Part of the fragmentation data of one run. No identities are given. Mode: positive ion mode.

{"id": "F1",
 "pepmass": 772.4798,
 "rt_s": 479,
 "peak_list": {"87.0431": 3, "89.0585": 16, "95.0841": 3, "101.0579": 2, "109.0993": 3, "123.1140": 2, "131.0676": 3, "133.0828": 40, "134.0866": 3, "145.0826": 4, "175.0921": 3, "177.1079": 17, "221.1326": 3, "245.2200": 2, "263.2301": 3, "289.2456": 4, "307.2554": 100, "308.2587": 23, "309.2663": 5, "333.2705": 3, "351.2808": 3}}

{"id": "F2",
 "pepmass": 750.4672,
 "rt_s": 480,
 "peak_list": {"87.0431": 3, "89.0585": 17, "95.0839": 4, "101.0578": 3, "109.0990": 3, "123.1140": 2, "131.0676": 3, "133.0827": 41, "134.0861": 3, "145.0823": 4, "175.0921": 3, "177.1078": 16, "221.1326": 3, "245.2203": 2, "263.2301": 3, "289.2453": 4, "307.2554": 100, "308.2588": 23, "309.2656": 5, "333.2706": 2, "351.2805": 3}}

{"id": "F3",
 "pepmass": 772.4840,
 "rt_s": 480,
 "peak_list": {"81.0697": 2, "87.0435": 3, "89.0591": 15, "95.0846": 4, "109.0995": 3, "123.1149": 2, "131.0682": 3, "133.0836": 37, "134.0870": 3, "145.0835": 4, "175.0929": 3, "177.1088": 15, "221.1340": 3, "245.2219": 2, "263.2319": 3, "289.2469": 4, "307.2573": 100, "308.2606": 22, "309.2685": 5, "333.2724": 2, "351.2827": 3}}

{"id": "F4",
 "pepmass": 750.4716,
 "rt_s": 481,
 "peak_list": {"81.0698": 2, "87.0436": 3, "89.0591": 15, "95.0846": 4, "101.0584": 2, "109.0997": 3, "123.1146": 2, "131.0682": 3, "133.0836": 38, "134.0868": 3, "145.0838": 4, "175.0931": 3, "177.1089": 16, "221.1343": 3, "245.2210": 2, "263.2318": 3, "289.2467": 4, "307.2572": 100, "308.2607": 23, "309.2672": 5, "351.2830": 3}}

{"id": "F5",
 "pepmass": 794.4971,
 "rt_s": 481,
 "peak_list": {"87.0436": 3, "89.0590": 13, "95.0848": 3, "109.0997": 3, "131.0683": 3, "133.0836": 34, "134.0871": 3, "145.0834": 3, "175.0932": 3, "177.1089": 15, "221.1342": 3, "289.2472": 3, "307.2574": 100, "308.2605": 23, "309.2671": 5, "333.2726": 2, "351.2826": 3}}

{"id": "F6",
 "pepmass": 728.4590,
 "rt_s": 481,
 "peak_list": {"81.0697": 2, "87.0438": 3, "89.0592": 16, "95.0846": 4, "101.0586": 2, "109.0997": 4, "123.1146": 3, "131.0680": 3, "133.0836": 38, "134.0873": 3, "137.1302": 2, "145.0833": 4, "175.0928": 3, "177.1087": 15, "221.1341": 3, "245.2216": 3, "263.2315": 3, "289.2469": 3, "307.2573": 100, "308.2607": 24, "309.2690": 6, "351.2830": 3}}

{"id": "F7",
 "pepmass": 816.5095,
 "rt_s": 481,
 "peak_list": {"87.0439": 3, "89.0592": 13, "95.0844": 3, "101.0582": 2, "109.0995": 2, "131.0679": 3, "133.0835": 33, "134.0871": 3, "145.0836": 4, "175.0929": 3, "177.1088": 14, "221.1339": 3, "289.2469": 4, "307.2572": 100, "308.2607": 23, "309.2680": 5, "333.2723": 2, "351.2826": 4}}

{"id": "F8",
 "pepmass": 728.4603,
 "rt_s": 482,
 "peak_list": {"81.0699": 2, "87.0438": 3, "89.0593": 16, "95.0848": 4, "101.0585": 2, "109.0999": 4, "123.1151": 3, "131.0685": 3, "133.0839": 36, "134.0874": 3, "137.1304": 2, "145.0836": 4, "175.0935": 2, "177.1092": 14, "221.1346": 3, "245.2216": 3, "263.2318": 3, "289.2484": 3, "307.2579": 100, "308.2611": 23, "309.2696": 6, "351.2827": 3}}

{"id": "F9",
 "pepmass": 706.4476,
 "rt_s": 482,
 "peak_list": {"81.0697": 3, "87.0435": 3, "89.0592": 15, "95.0848": 5, "101.0587": 2, "109.0997": 4, "123.1147": 3, "131.0682": 3, "133.0839": 36, "134.0874": 3, "137.1298": 2, "145.0838": 4, "175.0934": 2, "177.1091": 15, "221.1346": 3, "245.2217": 3, "263.2326": 4, "289.2470": 3, "307.2578": 100, "308.2611": 23, "309.2679": 5, "351.2832": 2}}

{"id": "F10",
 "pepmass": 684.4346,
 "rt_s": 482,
 "peak_list": {"81.0699": 3, "87.0438": 3, "89.0592": 18, "95.0847": 5, "101.0587": 3, "109.0998": 5, "123.1152": 3, "131.0684": 3, "133.0839": 40, "134.0870": 3, "135.1142": 2, "137.1304": 3, "145.0840": 4, "151.1456": 2, "175.0936": 2, "177.1091": 15, "221.1344": 3, "245.2220": 3, "263.2324": 4, "289.2470": 3, "307.2578": 100, "308.2610": 24, "309.2698": 8, "351.2836": 2}}

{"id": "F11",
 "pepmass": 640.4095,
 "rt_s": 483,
 "peak_list": {"81.0697": 3, "87.0434": 4, "89.0593": 21, "95.0846": 7, "101.0588": 4, "109.0994": 6, "121.0992": 3, "123.1145": 4, "131.0694": 2, "133.0839": 46, "134.0870": 3, "135.1143": 3, "137.1302": 3, "145.0833": 4, "147.1147": 2, "149.1306": 2, "151.1454": 2, "161.1298": 2, "175.0930": 2, "177.1089": 16, "221.1344": 3, "245.2218": 4, "263.2321": 6, "283.2576": 3, "289.2467": 3, "307.2576": 100, "308.2612": 23, "309.2715": 9, "351.2836": 3}}

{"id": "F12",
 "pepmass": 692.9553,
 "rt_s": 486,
 "peak_list": {"81.0710": 2, "87.0444": 3, "89.0602": 14, "95.0853": 5, "101.0590": 2, "109.1004": 4, "123.1168": 4, "131.0714": 2, "133.0854": 34, "134.0894": 3, "137.1319": 2, "145.0850": 3, "147.1167": 2, "161.1327": 2, "175.0955": 2, "177.1110": 14, "221.1362": 3, "245.2243": 3, "263.2345": 4, "283.2623": 22, "284.2644": 3, "289.2505": 3, "305.2453": 5, "307.2612": 100, "308.2649": 21, "309.2752": 11, "310.2802": 3, "349.1815": 2, "351.2903": 3, "393.2067": 2, "690.4003": 2}}

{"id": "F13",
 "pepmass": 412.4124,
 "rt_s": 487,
 "peak_list": {"100.0756": 11, "394.4020": 100, "395.4055": 30, "396.4088": 4, "412.4124": 95}}

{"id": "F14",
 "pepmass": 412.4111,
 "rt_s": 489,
 "peak_list": {"88.0760": 2, "100.0758": 10, "394.4010": 100, "395.4044": 30, "396.4051": 3, "412.4114": 89}}

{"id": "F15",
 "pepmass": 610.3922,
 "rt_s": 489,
 "peak_list": {"89.0599": 10, "102.0669": 2, "133.0848": 17, "145.0847": 2, "177.1105": 6, "283.2607": 100, "284.2643": 20, "285.2671": 2, "307.2603": 3, "309.2749": 3}}

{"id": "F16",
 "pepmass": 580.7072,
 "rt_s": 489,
 "peak_list": {"87.0443": 2, "89.0599": 12, "133.0851": 19, "145.0848": 2, "177.1104": 6, "283.2606": 100, "284.2641": 20, "285.2675": 3, "307.2607": 3}}

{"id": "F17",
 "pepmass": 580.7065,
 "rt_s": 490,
 "peak_list": {"87.0440": 2, "89.0599": 11, "102.0666": 2, "133.0848": 20, "145.0843": 2, "177.1103": 6, "283.1723": 2, "283.2600": 100, "284.2633": 20, "285.2668": 2, "305.2439": 2}}

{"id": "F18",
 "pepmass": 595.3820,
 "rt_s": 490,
 "peak_list": {"87.0438": 2, "89.0599": 11, "133.0847": 20, "145.0842": 2, "177.1104": 6, "283.1718": 3, "283.2599": 100, "284.2634": 22, "285.2667": 2, "307.2594": 4, "309.2744": 3}}

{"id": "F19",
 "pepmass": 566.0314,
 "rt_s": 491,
 "peak_list": {"89.0598": 10, "133.0849": 16, "145.0843": 2, "177.1102": 5, "283.2601": 100, "284.2638": 20, "285.2667": 2}}

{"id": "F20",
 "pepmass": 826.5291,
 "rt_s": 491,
 "peak_list": {"89.0597": 8, "133.0847": 20, "177.1104": 9, "283.2602": 100, "284.2635": 21, "285.2667": 2, "307.2601": 4}}

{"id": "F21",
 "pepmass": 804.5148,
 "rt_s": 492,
 "peak_list": {"89.0598": 8, "133.0845": 20, "177.1102": 9, "184.0710": 5, "283.2596": 100, "284.2632": 21, "285.2660": 2, "307.2595": 7}}

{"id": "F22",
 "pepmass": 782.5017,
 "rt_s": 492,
 "peak_list": {"89.0598": 8, "133.0846": 21, "177.1100": 9, "221.1356": 2, "283.2597": 100, "284.2633": 20, "285.2659": 2, "307.2593": 11, "308.2628": 3}}

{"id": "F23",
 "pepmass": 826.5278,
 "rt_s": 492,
 "peak_list": {"89.0596": 8, "133.0845": 20, "177.1100": 9, "283.2597": 100, "284.2632": 20, "285.2655": 3, "307.2596": 3, "309.2749": 4}}

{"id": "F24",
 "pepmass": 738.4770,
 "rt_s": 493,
 "peak_list": {"89.0596": 9, "133.0847": 21, "177.1101": 9, "283.2598": 100, "284.2631": 21, "285.2657": 2, "307.2595": 11, "308.2627": 3}}

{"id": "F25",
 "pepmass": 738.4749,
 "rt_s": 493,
 "peak_list": {"89.0593": 10, "102.0665": 2, "124.0792": 2, "133.0840": 26, "134.0878": 2, "145.0843": 2, "177.1096": 11, "221.1355": 2, "283.2589": 100, "284.2624": 20, "285.2652": 2, "307.2584": 33, "308.2620": 8, "309.2707": 2}}

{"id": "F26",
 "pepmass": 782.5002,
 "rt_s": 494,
 "peak_list": {"89.0595": 7, "133.0842": 19, "177.1096": 8, "283.2589": 100, "284.2624": 21, "285.2653": 2, "307.2583": 7, "309.2734": 3, "779.4627": 2, "779.9644": 2}}

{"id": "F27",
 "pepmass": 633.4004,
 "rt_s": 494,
 "peak_list": {"89.0595": 10, "102.0663": 2, "124.0795": 2, "133.0841": 22, "145.0842": 2, "177.1093": 8, "307.2587": 3, "309.2741": 100, "310.2772": 23, "311.2812": 3}}

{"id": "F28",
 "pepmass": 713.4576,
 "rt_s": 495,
 "peak_list": {"87.0443": 3, "89.0595": 16, "95.0855": 3, "102.0671": 4, "109.1003": 3, "123.1155": 2, "124.0792": 5, "131.0691": 2, "133.0843": 34, "134.0876": 2, "146.0921": 3, "155.0972": 3, "175.0945": 3, "177.1099": 13, "221.1351": 3, "283.2593": 100, "284.2628": 16, "289.2487": 3, "307.2590": 78, "308.2623": 19, "309.2705": 4, "351.2850": 2}}

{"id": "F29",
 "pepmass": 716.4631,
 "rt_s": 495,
 "peak_list": {"87.0440": 3, "89.0594": 15, "95.0851": 4, "102.0669": 4, "109.1003": 3, "124.0797": 4, "131.0688": 2, "133.0843": 34, "134.0877": 3, "146.0916": 3, "155.0974": 3, "177.1098": 13, "221.1359": 2, "283.2594": 100, "284.2630": 21, "285.2654": 2, "289.2489": 3, "307.2591": 72, "308.2626": 16, "309.2712": 5, "351.2841": 2, "713.4271": 4, "713.9277": 3}}

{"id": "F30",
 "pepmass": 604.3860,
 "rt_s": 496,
 "peak_list": {"87.0441": 3, "89.0596": 13, "95.0852": 2, "102.0669": 3, "124.0797": 3, "133.0844": 26, "145.0843": 3, "177.1099": 8, "283.2594": 12, "284.2623": 2, "307.2588": 17, "308.2623": 4, "309.2744": 100, "310.2777": 22, "311.2813": 3}}

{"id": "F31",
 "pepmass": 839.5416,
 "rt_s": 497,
 "peak_list": {"89.0604": 8, "133.0856": 22, "145.0852": 2, "177.1114": 10, "221.1374": 2, "309.2774": 100, "310.2808": 22, "311.2840": 3}}

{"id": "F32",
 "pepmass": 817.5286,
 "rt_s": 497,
 "peak_list": {"89.0604": 8, "133.0855": 22, "145.0856": 2, "177.1115": 10, "221.1372": 2, "309.2775": 100, "310.2808": 23, "311.2841": 3}}

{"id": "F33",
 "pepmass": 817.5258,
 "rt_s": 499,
 "peak_list": {"89.0600": 7, "133.0850": 20, "177.1109": 8, "309.2762": 100, "310.2798": 23, "311.2828": 3}}

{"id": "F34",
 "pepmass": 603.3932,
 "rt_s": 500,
 "peak_list": {"81.0701": 4, "87.0439": 3, "89.0594": 14, "95.0849": 7, "102.0668": 4, "109.0999": 6, "121.0995": 2, "123.1150": 3, "124.0791": 5, "133.0843": 25, "135.1147": 2, "137.1307": 3, "155.0972": 2, "177.1097": 8, "245.2225": 3, "263.2330": 2, "283.2586": 3, "289.2479": 3, "307.2584": 100, "308.2617": 23, "309.2706": 7}}

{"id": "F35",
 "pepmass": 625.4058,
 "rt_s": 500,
 "peak_list": {"80.0548": 2, "81.0697": 3, "87.0439": 3, "89.0594": 14, "95.0850": 7, "102.0668": 5, "109.1001": 6, "121.0998": 2, "123.1150": 3, "124.0791": 5, "133.0841": 25, "137.1306": 2, "155.0974": 2, "177.1097": 8, "245.2223": 3, "263.2337": 2, "283.2588": 8, "289.2486": 3, "307.2581": 100, "308.2616": 23, "309.2694": 6, "351.2835": 2, "622.0186": 9, "622.3666": 3, "622.8665": 2}}

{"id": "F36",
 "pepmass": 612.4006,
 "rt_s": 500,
 "peak_list": {"81.0696": 4, "89.0593": 12, "95.0845": 7, "102.0668": 2, "107.0852": 2, "109.1003": 5, "119.0848": 2, "121.0992": 3, "123.1155": 4, "124.0799": 2, "133.0840": 22, "135.1144": 3, "137.1298": 3, "144.0753": 3, "147.1145": 3, "149.1299": 2, "151.1457": 2, "177.1100": 11, "221.1360": 2, "245.2219": 3, "263.2335": 2, "283.2586": 2, "289.2475": 4, "307.2585": 100, "308.2619": 22, "309.2699": 5, "349.1794": 2, "351.2834": 3, "393.2024": 3, "437.2297": 3}}

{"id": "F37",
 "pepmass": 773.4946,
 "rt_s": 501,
 "peak_list": {"89.0595": 7, "133.0841": 18, "177.1094": 8, "309.2740": 100, "310.2773": 23, "311.2809": 3}}

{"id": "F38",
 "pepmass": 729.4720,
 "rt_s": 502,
 "peak_list": {"89.0597": 7, "133.0843": 17, "177.1102": 7, "309.2750": 100, "310.2784": 23, "311.2820": 3}}

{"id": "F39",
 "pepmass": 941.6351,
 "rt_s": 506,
 "peak_list": {"89.0602": 6, "133.0853": 17, "177.1111": 8, "289.2508": 7, "307.2614": 100, "308.2647": 22, "309.2687": 3, "333.2767": 7, "351.2872": 9, "352.2906": 2, "395.3133": 2, "439.3389": 3, "941.6350": 2}}

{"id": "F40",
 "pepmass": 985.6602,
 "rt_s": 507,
 "peak_list": {"89.0602": 7, "133.0853": 19, "177.1112": 9, "221.1372": 2, "289.2508": 6, "307.2613": 100, "308.2646": 21, "309.2683": 2, "333.2766": 7, "351.2873": 9, "352.2902": 2, "395.3133": 2, "439.3395": 3, "985.6606": 2}}

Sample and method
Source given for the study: food metagenome
MS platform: maXis
Sample: extract: ethanol-water; method: C18 reverse phase, positive ESI, maXis Impact HD
Project: GFOP - Food - Plate1-26;28
Tags: Food, Global FoodOmics, GFOP, Beverage
MassIVE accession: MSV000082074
